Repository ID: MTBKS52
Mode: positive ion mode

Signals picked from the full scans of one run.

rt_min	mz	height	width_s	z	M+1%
2.17	111.024	3.5e1	11	-	-
2.17	113.962	2.6e1	4	-	-
2.17	119.062	7.1e0	5	-	-
2.19	158.008	2.4e1	5	-	-
2.20	111.518	4.1e0	4	-	-
2.21	234.949	7.1e0	5	-	-
2.22	130.969	6.5e1	10	-	-
2.23	130.012	1.2e1	4	-	-
2.24	110.018	1.3e1	4	-	-
2.27	142.992	3.0e0	3	-	-
2.27	158.006	3.1e1	9	-	-
2.28	139.982	4.6e0	6	-	-
2.29	102.011	8.4e0	8	-	-
2.30	112.964	5.1e0	5	-	-
2.32	111.024	3.6e1	7	-	-
2.33	128.948	3.0e1	10	-	-
2.33	112.021	7.1e0	5	-	-
2.35	139.026	1.5e1	4	-	-
2.38	169.983	9.1e0	6	-	-
2.40	179.063	4.1e0	5	-	-
2.42	141.964	6.4e1	6	-	-
2.42	221.054	4.8e0	4	-	-
2.43	102.015	8.1e0	7	-	-
2.44	130.971	7.4e1	10	-	-
2.44	119.061	9.1e0	4	-	-
2.47	138.064	1.8e1	3	-	-
2.49	102.019	9.1e0	4	-	-
2.50	202.945	1.2e1	5	-	-
2.50	129.049	8.9e0	4	-	-
2.51	141.962	6.6e1	7	-	-
2.53	110.013	1.2e1	4	-	-
2.55	201.001	4.1e0	4	-	-
2.57	434.160	5.9e1	6	-	-
2.57	186.957	4.3e1	5	-	-
2.57	113.982	1.1e1	5	-	-
2.57	139.986	8.7e0	5	-	-
2.59	142.955	6.1e0	4	-	-
2.60	131.068	4.1e0	4	-	-
2.60	112.007	1.5e1	4	-	-
2.62	100.521	3.0e0	4	-	-
2.63	102.021	9.1e0	4	-	-
2.63	102.098	6.7e0	4	-	-
2.64	111.024	4.5e1	14	-	-
2.65	183.026	3.7e0	3	-	-
2.66	155.037	3.4e1	4	-	-
2.66	128.974	1.6e1	7	-	-
2.66	111.519	6.1e0	5	-	-
2.68	129.997	5.1e0	5	-	-
2.69	113.969	3.7e1	10	-	-
2.70	129.040	1.4e1	3	-	-
2.71	102.092	5.1e0	4	-	-
2.71	100.511	7.1e0	10	-	-
2.71	117.941	4.1e0	3	-	-
2.73	128.958	2.7e1	8	-	-
2.73	157.997	2.2e1	5	-	-
2.73	101.051	8.9e0	7	-	-
2.73	115.959	5.1e0	5	-	-
2.75	111.982	9.0e0	5	-	-
2.75	119.061	8.1e0	5	-	-
2.77	129.034	8.1e0	5	-	-
2.77	139.983	7.1e0	4	-	-
2.78	139.017	1.4e1	4	-	-
2.78	165.056	5.1e0	5	-	-
2.79	102.094	5.1e0	4	-	-
2.80	111.515	3.0e0	3	-	-
2.80	140.980	3.0e0	3	-	-
2.82	124.963	3.0e0	4	-	-
2.82	153.967	3.0e0	5	-	-
2.86	119.051	9.1e0	6	-	-
2.87	149.957	1.2e1	4	-	-
2.87	139.958	3.0e0	3	-	-
2.88	130.969	7.8e1	36	-	-
2.89	129.043	1.3e1	3	-	-
2.89	100.501	5.1e0	6	-	-
2.90	111.026	4.6e1	4	-	-
2.90	101.039	9.1e0	8	-	-
2.93	475.180	6.3e1	3	-	-
2.95	154.997	1.6e1	7	-	-
2.98	157.040	7.1e0	6	-	-
3.00	112.020	1.5e1	4	-	-
3.01	186.960	4.4e1	4	-	-
3.02	141.965	5.4e1	6	-	-
3.04	298.091	5.5e1	3	-	-
3.04	139.018	1.5e1	7	-	-
3.07	114.972	1.4e1	4	-	-
3.08	111.026	5.7e1	6	-	-
3.09	236.963	7.1e0	2	-	-
3.09	101.041	9.1e0	6	-	-
3.10	171.998	1.7e1	7	-	-
3.10	143.041	9.0e0	4	-	-
3.11	159.953	8.1e0	5	-	-
3.11	102.089	4.1e0	4	-	-
3.12	128.960	2.8e1	4	-	-
3.12	117.924	4.2e0	4	-	-
3.14	202.949	1.1e1	5	-	-
3.15	158.000	3.2e1	4	-	-
3.15	117.959	6.1e0	5	-	-
3.16	112.014	2.6e1	6	-	-
3.16	110.022	2.2e1	6	-	-
3.17	149.950	9.8e0	5	-	-
